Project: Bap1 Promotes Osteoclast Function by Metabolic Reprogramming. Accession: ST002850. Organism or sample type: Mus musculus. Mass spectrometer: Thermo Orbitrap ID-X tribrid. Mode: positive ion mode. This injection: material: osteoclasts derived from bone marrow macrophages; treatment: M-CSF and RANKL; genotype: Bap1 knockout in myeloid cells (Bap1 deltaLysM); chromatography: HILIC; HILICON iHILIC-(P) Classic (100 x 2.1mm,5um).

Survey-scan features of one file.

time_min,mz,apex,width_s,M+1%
4.89,471.238,3.5e4,15,-
4.89,97.076,3.4e4,29,-
4.89,521.201,3.4e4,17,-
4.89,68.523,3.3e4,13,-
4.89,166.050,3.2e4,13,-
4.89,74.060,2.9e4,24,-
4.89,156.077,1.8e4,55,-
4.89,122.098,1.7e4,10,-
4.89,132.044,1.3e4,12,-
4.92,196.060,1.6e5,13,-
4.92,173.478,1.4e5,17,-
4.92,196.073,1.0e5,12,-
4.92,282.118,9.0e4,12,-
4.92,105.045,7.3e4,22,-
4.92,106.053,5.2e4,19,-
4.92,276.065,4.7e4,12,-
4.92,77.528,4.6e4,13,-
4.92,300.088,3.6e4,17,-
4.92,902.310,3.6e4,8,-
4.92,136.039,3.3e4,15,-
4.92,378.066,2.6e4,15,-
4.92,125.023,2.5e4,10,-
4.92,106.065,2.1e4,25,-
4.92,226.071,1.9e4,12,-
4.92,145.986,1.8e4,38,-
4.94,310.124,1.5e5,12,-
4.94,232.082,1.5e5,12,-
4.94,151.039,1.5e5,15,-
4.94,310.103,1.3e5,13,-
4.94,167.034,1.2e5,15,-
4.94,179.034,1.2e5,15,-
4.94,213.098,1.1e5,49,-
4.94,292.112,7.2e4,10,-
4.94,413.177,6.3e4,13,-
4.94,928.324,6.0e4,12,-
4.94,488.728,5.8e4,10,98
4.94,327.140,5.5e4,8,-
4.94,182.045,5.3e4,12,-
4.94,275.089,5.0e4,13,-
4.94,310.130,4.9e4,12,-
4.94,264.108,4.2e4,12,-
4.94,77.528,4.1e4,13,-
4.94,184.060,4.0e4,12,-
4.94,388.129,4.0e4,13,-
4.94,68.523,3.8e4,15,-
4.94,413.091,3.2e4,8,-
4.94,293.101,3.1e4,17,-
4.94,174.077,3.0e4,25,-
4.94,109.076,3.0e4,61,-
4.94,294.181,2.9e4,8,-
4.94,68.802,2.5e4,10,-
4.94,73.026,2.3e4,13,-
4.94,68.802,2.2e4,10,-
4.94,365.207,1.7e4,13,-
4.97,332.075,1.0e5,10,-
4.97,238.071,8.7e4,15,-
4.97,627.205,7.0e4,13,-
4.97,355.171,5.7e4,15,-
4.97,178.050,4.2e4,15,-
4.97,150.055,3.8e4,20,-
4.97,601.209,3.4e4,7,-
4.97,290.269,3.4e4,29,-
4.97,154.050,3.0e4,18,-
4.97,629.825,2.7e4,10,-
4.97,120.044,2.6e4,10,-
4.97,73.025,2.1e4,17,-
4.97,111.080,1.9e4,25,-
4.97,665.289,1.8e4,14,-
4.97,110.060,1.8e4,27,-
4.97,220.118,1.5e4,22,-
5.00,136.062,1.1e5,69,-
5.00,414.087,8.0e4,17,-
5.00,143.082,7.7e4,13,-
5.00,292.263,6.8e4,10,-
5.00,336.110,5.8e4,15,-
5.00,190.107,3.4e4,22,-
5.00,152.071,3.1e4,24,-
5.00,298.097,3.0e4,36,-
5.00,262.129,2.6e4,10,-
5.00,122.032,2.2e4,10,-
5.00,125.107,2.1e4,83,-
5.00,230.248,2.0e4,17,-
5.00,112.087,1.7e4,40,-
5.00,202.078,1.7e3,27,-
5.03,248.113,4.6e4,12,-
5.03,124.076,4.3e4,10,-
5.03,158.092,3.3e4,10,-
5.03,249.054,2.9e4,10,-
5.03,111.067,2.5e4,17,-
5.03,128.071,2.3e4,25,-
5.06,147.022,1.4e5,12,-
5.06,173.480,8.0e4,14,-
5.06,318.300,4.8e4,31,-
5.06,473.177,3.7e4,7,-
5.06,113.071,2.0e4,62,-
5.06,137.096,1.8e4,14,-
5.06,306.307,1.8e4,12,-
5.06,109.101,1.3e4,31,-
5.08,146.980,1.5e5,98,-
5.08,95.049,1.3e5,10,-
5.08,372.142,1.3e5,10,-
5.08,725.379,1.1e5,8,81
5.08,102.091,9.5e4,10,-
5.08,163.110,8.8e4,12,-
5.08,744.386,4.5e4,9,99
5.08,235.913,3.2e4,24,-
5.08,121.065,3.1e4,9,-
5.08,103.054,2.4e4,10,-
5.08,454.182,2.3e4,10,-
5.08,314.085,2.3e4,12,-
5.08,508.069,2.2e4,7,-
5.08,274.176,2.2e4,7,-
5.08,115.075,1.9e4,15,-
5.08,350.115,1.7e4,7,-
5.08,137.060,1.5e4,7,-
5.08,75.055,1.4e4,40,-
5.11,162.119,7.6e4,10,-
5.11,103.039,7.3e4,9,-
5.11,284.080,5.1e4,14,-
5.11,613.151,4.1e4,9,-
5.11,542.330,3.0e4,7,-
5.11,109.065,2.5e4,9,-
5.11,166.086,2.2e4,17,-
5.11,404.123,1.9e4,7,-
5.11,126.091,1.5e4,12,-
5.11,144.066,1.4e4,12,-
5.11,119.051,1.1e4,10,-
5.14,194.085,9.6e4,31,-
5.14,239.139,2.8e4,21,-
5.14,719.425,2.1e4,9,-
5.14,226.180,2.1e4,86,-
5.14,531.408,2.1e4,21,-
5.14,392.113,1.9e4,11,-
5.14,184.074,1.7e4,5,-
5.14,111.092,1.7e4,21,-
5.14,316.285,1.0e4,14,-
5.17,113.000,1.3e5,10,-
5.17,284.959,1.2e5,10,-
5.17,378.941,1.0e5,9,-
5.17,322.107,4.6e4,10,-
5.17,423.237,4.5e4,10,-
5.17,438.908,2.8e4,7,-
5.17,186.222,2.5e4,14,-
5.17,97.065,2.5e4,41,-
5.17,608.256,2.4e4,10,-
5.17,865.477,2.0e4,7,59
5.17,276.196,2.0e4,41,-
5.17,190.977,1.8e4,16,-
5.17,178.123,1.2e4,21,-
5.20,677.243,7.8e4,12,56
5.20,144.102,7.6e4,7,13
5.20,149.027,4.3e4,9,-
5.20,487.177,2.4e4,7,-
5.20,629.197,1.8e4,9,-
5.20,155.107,1.2e4,14,-
5.20,120.056,1.2e4,25,-
5.20,149.071,1.1e4,14,-
5.20,257.150,9.1e3,12,-
5.20,125.082,8.9e3,14,-
5.23,418.719,8.9e4,11,51
5.23,733.428,6.2e4,9,74
5.23,231.097,5.4e4,16,-
5.23,233.113,4.5e4,11,-
5.23,87.044,4.4e4,11,-
5.23,189.087,4.2e4,11,-
5.23,191.048,4.0e4,11,-
5.23,910.923,3.6e4,7,84
5.23,400.244,3.1e4,36,-
5.23,174.185,2.9e4,12,-
5.23,346.009,2.3e4,7,-
5.23,160.060,2.2e4,9,-
5.23,179.048,2.1e4,9,-
5.23,416.229,2.1e4,9,-
5.23,344.926,1.8e4,9,-
5.23,288.192,1.5e4,12,-
5.23,306.941,1.4e4,12,-
5.23,149.082,1.4e4,33,-
5.23,195.088,1.4e4,16,-
5.23,123.092,1.3e4,14,-
5.23,113.060,1.1e4,14,-
5.23,621.305,1.1e4,11,-
5.23,361.366,9.9e3,19,-
5.23,186.124,9.5e3,11,-
5.23,145.097,8.8e3,12,-
5.23,227.128,8.6e3,12,-
5.23,225.135,7.0e3,14,-
5.26,348.070,9.4e4,9,-
5.26,194.139,8.0e4,19,-
5.26,370.091,5.4e4,9,-
5.26,414.539,5.1e4,11,46
5.26,132.066,3.2e4,19,-
5.26,342.166,2.9e4,23,-
5.26,114.055,2.9e4,9,-
5.26,96.044,2.7e4,14,-
5.26,122.071,2.6e4,23,-
5.26,217.155,2.0e4,9,-
5.26,260.197,2.0e4,11,-
5.26,146.122,1.7e4,7,-
5.26,342.073,1.7e4,11,-
5.26,227.103,1.6e4,36,-
5.26,613.359,1.3e4,9,-
5.26,188.070,8.5e3,11,-
5.26,311.185,7.9e3,12,-
5.26,163.098,6.1e3,9,-
5.29,470.308,3.9e4,11,-
5.29,364.117,3.5e4,18,-
5.29,464.256,2.7e4,7,-
5.29,413.124,1.9e4,12,-
5.29,152.082,1.9e4,38,-
5.29,369.213,1.8e4,11,-
5.29,473.264,1.3e4,14,-
5.29,249.054,1.2e4,11,-
5.29,388.255,1.2e4,7,-
5.29,226.082,9.3e3,7,-
5.29,155.118,7.6e3,14,-
5.29,188.128,7.3e3,14,-
5.29,140.082,6.9e3,11,-
5.32,255.218,7.6e4,19,21
5.32,234.077,3.4e4,18,-
5.32,192.033,3.2e4,7,-
5.32,358.126,1.6e4,9,-
5.32,123.067,1.5e4,30,-
5.32,161.092,1.4e4,7,-
5.32,238.092,1.4e4,7,-
5.32,167.082,1.1e4,9,-
5.32,139.087,1.1e4,18,-
5.32,194.102,1.0e4,12,-
5.32,179.107,9.4e3,14,-
5.32,154.123,9.4e3,12,-
5.35,882.892,1.2e5,9,72
5.35,302.136,4.8e4,9,-
5.35,375.206,4.0e4,11,-
5.35,126.066,3.8e4,11,-
5.35,148.097,2.3e4,7,-
5.35,210.113,1.9e4,9,-
5.35,782.569,1.9e4,11,-
5.35,134.071,1.7e4,26,-
5.35,204.123,1.7e4,14,-
5.35,359.240,1.7e4,14,-
5.35,169.097,1.5e4,23,-
5.35,341.206,1.5e4,7,-
5.35,371.102,1.3e4,7,-
5.35,127.087,1.1e4,23,-
5.35,196.097,1.0e4,7,-
5.35,105.070,1.0e4,12,-
5.35,141.066,6.7e3,12,-
5.38,333.086,1.1e5,9,-
5.38,268.104,1.0e5,18,-
5.38,357.250,2.5e4,9,-
5.38,432.238,1.9e4,30,-
5.38,156.102,1.7e4,12,-
5.38,206.048,1.5e4,11,-
5.38,194.118,1.2e4,14,-
5.38,104.107,1.1e4,14,-
5.38,146.027,9.9e3,11,-
5.38,129.077,9.6e3,14,-
5.41,385.220,3.9e4,11,-
5.41,232.082,3.7e4,10,-
5.41,488.044,2.7e4,7,-
5.41,334.338,9.6e3,14,-
5.44,286.140,7.3e4,10,-
5.44,336.086,4.1e4,11,-
5.44,126.066,2.7e4,14,-
5.44,727.361,2.5e4,9,-
5.44,112.076,1.3e4,23,-
5.47,175.108,1.5e5,12,-
5.47,148.004,1.2e5,19,-
5.47,117.066,1.2e5,10,-
5.47,143.049,8.8e4,14,-
5.47,523.048,8.3e4,14,-
5.47,69.564,4.6e4,10,-
5.47,814.104,2.9e4,9,115
5.47,375.235,2.9e4,12,-
5.47,273.018,2.1e4,14,-
5.47,400.029,1.4e4,12,-
5.49,697.102,1.4e5,10,67
5.49,759.609,6.0e4,9,58
5.49,893.137,5.0e4,12,-
5.49,69.565,4.5e4,10,-
5.49,697.603,4.2e4,9,71
5.49,630.073,3.7e4,10,-
5.49,884.623,3.7e4,7,65
5.49,357.213,2.4e4,17,-
5.49,251.046,2.1e4,10,-
5.49,699.579,1.6e4,10,-
5.49,606.391,1.0e4,23,-
5.49,105.074,8.2e3,19,-
5.52,688.588,1.4e5,9,49
5.52,768.122,9.3e4,10,53
5.52,252.036,5.8e4,15,-
5.52,505.058,4.7e4,10,-
5.52,251.029,4.0e4,9,-
5.52,251.044,3.9e4,12,-
5.52,768.623,2.9e4,7,-
5.52,393.078,2.1e4,10,-
5.52,587.140,1.5e4,12,-
5.55,398.033,8.6e4,15,-
5.55,745.140,8.3e4,7,-
5.55,127.019,8.0e4,14,-
5.55,387.089,5.6e4,12,-
5.55,773.078,5.5e4,14,26
5.55,643.108,4.6e4,12,-
5.55,648.062,3.8e4,14,-
5.55,126.029,3.6e4,14,-
5.55,126.016,3.4e4,12,-
5.55,390.108,3.3e4,15,-
5.55,504.285,3.1e4,10,-
5.55,497.106,2.8e4,7,-
5.55,126.033,2.5e4,9,-
5.55,254.036,2.5e4,10,-
5.55,92.038,1.7e4,22,-
5.58,620.125,1.1e5,9,-
5.58,245.080,1.0e5,9,-
5.58,228.098,2.5e4,12,-
5.61,124.087,1.3e5,34,-
5.61,168.077,9.3e4,10,-
5.61,129.066,6.3e4,10,-
5.61,517.121,4.4e4,10,-
5.61,95.060,4.2e4,57,-
5.61,222.097,4.2e4,12,-
5.61,204.087,1.9e4,12,-
5.64,945.163,1.2e5,5,-
5.64,384.150,1.0e5,12,16
5.64,541.148,9.2e4,12,-
5.64,186.124,6.1e4,8,-
5.64,359.204,4.1e4,10,-
5.64,452.044,3.0e4,8,-
5.64,97.027,2.9e4,8,-
5.64,188.103,2.7e4,8,-
5.64,247.048,2.3e4,42,-
5.64,260.197,2.1e4,8,-
5.64,123.092,2.0e4,19,-
5.64,151.097,1.6e4,10,-
5.64,365.206,1.6e4,10,-
5.64,125.107,1.5e4,14,-
5.66,87.018,8.0e4,8,-
5.66,87.017,7.4e4,12,-
5.66,495.067,6.2e4,8,-
5.66,119.035,4.6e4,10,-
5.66,378.224,3.3e4,10,-
5.66,374.067,3.2e4,12,-
5.66,248.032,3.0e4,50,-
5.66,366.140,2.6e4,12,-
5.66,415.212,1.9e4,12,-
5.66,195.123,1.7e4,40,-
5.66,179.107,1.6e4,10,-
5.66,108.068,1.4e4,15,-
5.69,268.103,6.7e4,10,-
5.69,278.160,6.7e4,10,-
5.69,194.085,6.4e4,31,-
5.69,717.116,5.8e4,7,-
5.69,174.087,4.9e4,8,-
5.69,389.104,3.8e4,5,-
5.69,348.098,3.5e4,8,-
5.69,77.237,2.8e4,7,-
5.69,158.154,2.6e4,20,-
5.69,131.118,2.6e4,67,-
5.69,409.992,2.5e4,10,-
5.69,252.144,2.4e4,7,-
5.69,111.092,1.7e4,8,-
5.72,348.087,1.2e5,8,-
5.72,348.090,9.9e4,13,-
5.72,673.172,9.5e4,8,-
5.72,122.081,8.7e4,10,-
5.72,497.277,8.6e4,7,59
5.72,229.118,7.8e4,36,-
5.72,295.059,6.8e4,7,-
5.72,637.136,6.0e4,12,-
5.72,389.193,4.9e4,7,-
5.72,133.063,4.1e4,12,-
5.72,386.026,3.7e4,7,-
5.72,245.124,3.3e4,7,-
5.72,198.149,3.3e4,15,-
5.72,142.086,2.7e4,8,-
5.72,400.244,2.0e4,10,-
5.72,116.107,1.9e4,35,-
5.72,102.129,1.4e4,17,-
5.72,203.085,1.3e4,12,-
5.72,202.078,2.1e3,48,-
5.75,86.060,4.7e4,8,-
5.75,272.076,3.5e4,7,-
5.75,389.215,3.3e4,10,-
5.78,139.095,1.8e4,24,-
5.80,633.192,1.3e5,10,-
5.80,230.096,1.0e5,7,-
5.80,138.066,5.9e4,7,-
5.80,519.179,4.2e4,7,-
5.83,233.059,7.9e4,8,-
5.83,148.065,7.2e4,7,-
5.86,309.089,1.5e5,10,-
5.86,77.022,4.0e4,7,-
5.86,77.023,3.7e4,7,-
5.86,290.081,3.2e4,8,-
5.89,439.161,1.5e5,8,-
5.89,87.055,6.7e4,23,-
5.89,666.132,5.4e4,10,-
5.89,132.096,5.4e4,14,-
5.92,565.194,1.4e5,8,-
5.92,115.050,8.5e4,10,-
5.92,87.079,4.4e4,14,-
